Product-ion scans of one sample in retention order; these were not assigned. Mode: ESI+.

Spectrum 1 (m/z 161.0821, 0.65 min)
major, > 25 %	68.0500 93.0451 95.0609 96.0447 119.0608 120.0557 121.0637 161.0822
moderate, 5–25 %	79.0295 134.0712

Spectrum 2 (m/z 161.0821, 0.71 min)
major, > 25 %	68.0501 93.0451 120.0558 161.0821
moderate, 5–25 %	79.0296 95.0607 96.0448 119.0604 121.0640 134.0713

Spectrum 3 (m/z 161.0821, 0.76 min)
major, > 25 %	68.0501 93.0451 120.0558 121.0638 161.0822
moderate, 5–25 %	64.9044 95.0608 96.0447 119.0604 134.0712

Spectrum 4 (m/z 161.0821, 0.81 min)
major, > 25 %	68.0498 93.0448 120.0553 121.0632 161.0815
moderate, 5–25 %	79.0293 95.0604 96.0444 119.0601 134.0707

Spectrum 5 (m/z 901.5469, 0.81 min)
major, > 25 %	545.2166 573.2111
moderate, 5–25 %	499.2111 517.2216 518.2264 529.2217 546.2196 555.2004 574.2141 605.2372

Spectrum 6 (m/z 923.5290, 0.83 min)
major, > 25 %	551.2055
moderate, 5–25 %	552.2088 569.2149 585.2101 595.1952 601.2438 645.2314
minor, ≤ 5 %	586.2184 596.1964 627.2191

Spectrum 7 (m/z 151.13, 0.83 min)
major, > 25 %	61.0113 120.9407
moderate, 5–25 %	69.9346 72.9377 109.0151 128.9711 135.9277 138.9510 146.9817 151.1313

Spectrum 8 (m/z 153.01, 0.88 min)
major, > 25 %	79.0217 101.0136 109.0110 123.0083
moderate, 5–25 %	61.0113 63.0071 122.9422 130.9664 141.0159 148.9768

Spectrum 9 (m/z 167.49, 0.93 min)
major, > 25 %	78.0139 79.0217 134.9198 152.9303 157.0109
moderate, 5–25 %	61.0113 62.9906 90.9481 116.9094 150.9510

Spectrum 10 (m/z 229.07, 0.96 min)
major, > 25 %	61.0113 150.9510 168.9617
moderate, 5–25 %	120.9404 167.0030 216.9284 229.0676
minor, ≤ 5 %	144.9470 198.9543

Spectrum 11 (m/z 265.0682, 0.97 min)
major, > 25 %	61.0112 142.9501 186.9402 265.0675
moderate, 5–25 %	62.0190 79.0215 116.9659 176.9693 204.9650 205.9270

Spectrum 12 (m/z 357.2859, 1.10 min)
major, > 25 %	114.0914 131.1178 209.1648 227.1751 244.2016 340.2589 357.2856
moderate, 5–25 %	96.0810 322.2481 339.2751

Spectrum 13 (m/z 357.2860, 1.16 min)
major, > 25 %	114.0914 131.1177 227.1750 244.2015 340.2588 357.2856
moderate, 5–25 %	96.0811 209.1647 322.2481 339.2745

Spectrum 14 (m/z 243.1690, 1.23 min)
major, > 25 %	85.0647 113.0592 114.0908
moderate, 5–25 %	131.1171
minor, ≤ 5 %	115.0942

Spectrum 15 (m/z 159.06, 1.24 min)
major, > 25 %	55.9349 128.9504 135.9449 146.9607
moderate, 5–25 %	88.9686 90.9478 106.9919 107.9503 125.0022 153.9553

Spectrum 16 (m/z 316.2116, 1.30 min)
major, > 25 %	159.0650 176.0914 216.1228
moderate, 5–25 %	102.0917 114.0914 115.0392 123.1171 316.2114
minor, ≤ 5 %	84.0813 85.0655

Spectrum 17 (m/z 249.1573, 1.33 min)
major, > 25 %	249.1571
moderate, 5–25 %	170.9139 188.9246 203.0704
minor, ≤ 5 %	52.9838 151.9486 161.0597 171.0442 175.0751 178.8802

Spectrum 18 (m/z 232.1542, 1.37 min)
major, > 25 %	114.0914 214.1435
moderate, 5–25 %	132.1017
minor, ≤ 5 %	55.0549 69.0705 96.0810 101.0597 115.0758 115.0947 215.1469

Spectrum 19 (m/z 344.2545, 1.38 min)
major, > 25 %	114.0915 227.1752
moderate, 5–25 %	89.0601 96.0812 131.1178 228.1589 244.2016 326.2437 327.2258
minor, ≤ 5 %	209.0805

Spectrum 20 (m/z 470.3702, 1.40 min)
major, > 25 %	114.0915 209.1646 227.1752 244.2017 322.2486 340.2589 357.2857 453.3429 470.3696
moderate, 5–25 %	131.1179

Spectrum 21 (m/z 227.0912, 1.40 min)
major, > 25 %	73.0289 140.0467 155.0699 181.0493
moderate, 5–25 %	96.0811 100.1127 114.0916 123.0442 167.0032 209.0809

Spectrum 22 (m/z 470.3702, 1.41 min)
major, > 25 %	114.0914 209.1647 227.1751 244.2016 322.2484 340.2575 357.2856 470.3699
moderate, 5–25 %	96.0811 131.1178

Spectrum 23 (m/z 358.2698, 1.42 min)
major, > 25 %	114.0915 227.1752 228.1593 245.1858
moderate, 5–25 %	96.0811 132.1018 209.1646 340.2596 341.2431 358.2697

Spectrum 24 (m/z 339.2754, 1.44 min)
major, > 25 %	114.0915 339.2752
moderate, 5–25 %	96.0811 203.0339 209.1647 227.1749
minor, ≤ 5 %	113.1075 177.0546 226.1915 322.2494

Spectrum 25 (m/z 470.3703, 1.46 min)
major, > 25 %	114.0913 209.1646 227.1750 244.2014 322.2488 340.2596 357.2859 453.3452 470.3703
moderate, 5–25 %	226.1909

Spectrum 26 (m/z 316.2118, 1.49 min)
major, > 25 %	102.0916
moderate, 5–25 %	81.0703 123.1169 128.1070 316.2105
minor, ≤ 5 %	62.0605 84.0811 115.0389

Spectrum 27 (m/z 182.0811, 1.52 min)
major, > 25 %	108.0810 125.0598 126.0551 136.0756 154.0861 164.0704 182.0810
moderate, 5–25 %	81.0704 126.0913 155.9744

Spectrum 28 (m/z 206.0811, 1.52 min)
major, > 25 %	178.0860 206.0810
moderate, 5–25 %	67.0547 95.0495 108.0810 119.0493 147.0441 150.0913 175.0390 179.0892

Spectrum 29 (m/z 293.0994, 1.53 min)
major, > 25 %	64.0013 191.9539 293.0995
moderate, 5–25 %	61.0112 150.9512 185.9632 204.9612 209.9644
minor, ≤ 5 %	161.9607 168.9613

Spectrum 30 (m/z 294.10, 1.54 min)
major, > 25 %	150.9510 191.9535 204.9618 234.9888
moderate, 5–25 %	91.0546 161.9608 185.9644 209.9645 213.0372 294.1019

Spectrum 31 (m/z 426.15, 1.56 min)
major, > 25 %	293.0998 426.1444
moderate, 5–25 %	174.9686
minor, ≤ 5 %	77.9132 91.0546 144.0125 192.2184 294.1024 304.1153 315.9764

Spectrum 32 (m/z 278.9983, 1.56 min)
major, > 25 %	64.0635 134.9561 149.0233 150.9511 152.9666 178.9825 196.9926 235.0085
moderate, 5–25 %	61.0112 116.9636

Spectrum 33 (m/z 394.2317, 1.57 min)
major, > 25 %	266.1837 394.2314
minor, ≤ 5 %	267.1863 377.2057

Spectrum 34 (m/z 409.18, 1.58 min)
major, > 25 %	64.0101 409.1832
moderate, 5–25 %	64.0065 177.0544
minor, ≤ 5 %	99.0128 183.1122 232.9126 378.9122

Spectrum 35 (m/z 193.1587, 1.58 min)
major, > 25 %	81.0703 83.0496
moderate, 5–25 %	55.0549 69.0704 95.0858 107.0857 109.1014 135.1167 137.0960 193.1586

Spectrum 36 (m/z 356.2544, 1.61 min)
major, > 25 %	114.0915
moderate, 5–25 %	85.0652 96.0811 113.0598 131.1178 208.1330 227.1752
minor, ≤ 5 %	190.1225 244.2013

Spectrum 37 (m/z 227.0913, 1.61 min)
major, > 25 %	73.0289 140.0467 155.0701 181.0493
moderate, 5–25 %	55.0185 114.0916 123.0438 167.0041 182.0533 209.0806

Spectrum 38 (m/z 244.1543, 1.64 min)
major, > 25 %	85.0652 113.0599 114.0915
moderate, 5–25 %	132.1018
minor, ≤ 5 %	115.0948

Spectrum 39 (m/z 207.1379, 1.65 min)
major, > 25 %	95.0858 119.0493 119.0856 123.0804 147.0440 149.0960 161.1329 184.9696 189.1271 207.1376

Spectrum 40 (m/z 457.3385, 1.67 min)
major, > 25 %	114.0914 227.1749
moderate, 5–25 %	96.0811 131.1179 209.1648 228.1590 244.2015 327.2265 340.2574 439.3282

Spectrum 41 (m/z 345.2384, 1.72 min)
major, > 25 %	114.0915 228.1592
moderate, 5–25 %	64.0232 96.0811 132.1019 227.1752 245.1858 327.2277
minor, ≤ 5 %	69.0703 115.0948

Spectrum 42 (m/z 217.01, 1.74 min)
major, > 25 %	157.0108
moderate, 5–25 %	61.0112 139.0000

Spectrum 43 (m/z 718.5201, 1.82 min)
major, > 25 %	718.5201
moderate, 5–25 %	64.2194
minor, ≤ 5 %	96.7675 128.9072

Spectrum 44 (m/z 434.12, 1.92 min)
major, > 25 %	283.0596 284.0633 313.0703 314.0739 323.0906 337.0700
moderate, 5–25 %	338.0733 349.0693 379.0801 397.0916

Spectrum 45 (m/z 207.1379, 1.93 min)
major, > 25 %	85.0288 123.1169 207.1378
moderate, 5–25 %	109.1013 121.1013 125.0598 147.1166 149.0961 184.9691 189.1274

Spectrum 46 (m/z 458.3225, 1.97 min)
major, > 25 %	114.0914 228.1593 341.2435
moderate, 5–25 %	96.0809 132.1022 209.1644 227.1751 245.1859 440.3124
minor, ≤ 5 %	340.2593

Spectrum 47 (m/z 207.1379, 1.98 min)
major, > 25 %	95.0858 119.0855 121.1010 123.0805 147.0441 149.0959 161.1320 184.9688 189.1268 207.1371

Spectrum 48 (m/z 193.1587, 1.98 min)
major, > 25 %	81.0703 83.0495 109.1013 193.1585
moderate, 5–25 %	55.0549 69.0704 95.0858 135.1167 137.0958 175.1480

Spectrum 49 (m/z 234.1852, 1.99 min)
major, > 25 %	178.1224 234.1848
moderate, 5–25 %	69.0703 83.0495 96.0810 108.0809 136.1119 137.0959 160.1118
minor, ≤ 5 %	95.0857

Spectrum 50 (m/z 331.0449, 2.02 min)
major, > 25 %	299.0186 316.0214 331.0448
moderate, 5–25 %	271.0235 300.0238

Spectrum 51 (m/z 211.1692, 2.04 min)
major, > 25 %	63.8959 69.0704 95.0859 109.1014 123.1172 135.1166 139.1117 167.1428 193.1589 211.1691

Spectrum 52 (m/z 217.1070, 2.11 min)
major, > 25 %	111.0443 155.0701 173.0807
moderate, 5–25 %	55.0549 83.0496 89.0601 101.0600 127.0753 129.0546 217.1068

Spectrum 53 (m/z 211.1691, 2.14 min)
major, > 25 %	69.0705 71.0496 95.0859 109.1014 123.1170 139.1118 165.1636 167.1429 193.1586 211.1691

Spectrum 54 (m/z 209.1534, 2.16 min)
major, > 25 %	109.0650
moderate, 5–25 %	55.0549 83.0496 95.0494 99.0443 133.1011 151.1118 153.0908 167.1429 203.9381

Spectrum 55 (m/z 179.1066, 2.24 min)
major, > 25 %	107.0858 133.1012 161.0960 179.1066
moderate, 5–25 %	93.0703 105.0702 121.0650 134.9562
minor, ≤ 5 %	109.1014 150.9511

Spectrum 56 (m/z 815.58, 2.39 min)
major, > 25 %	815.5814
minor, ≤ 5 %	253.1899 291.9993

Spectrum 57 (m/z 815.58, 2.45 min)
major, > 25 %	815.5804
minor, ≤ 5 %	136.8498 257.0283 374.8736

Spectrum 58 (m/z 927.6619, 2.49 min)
major, > 25 %	927.6614
minor, ≤ 5 %	64.4254

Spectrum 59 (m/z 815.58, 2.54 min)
major, > 25 %	815.5806
minor, ≤ 5 %	80.9073 376.6708 396.3601 410.6553

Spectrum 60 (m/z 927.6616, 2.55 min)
major, > 25 %	927.6608
minor, ≤ 5 %	96.7674

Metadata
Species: Euphorbiaceae
Instrument: Q-Exactive Plus
Preparation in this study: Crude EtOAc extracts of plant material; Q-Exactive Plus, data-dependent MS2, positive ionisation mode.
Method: Q-Exactive Plus, ddMS2, positive mode
Setting: New Caledonia
Extract: ethyl acetate
Material: plant crude extract
Project: New Caledonian Euphorbiaceae part1
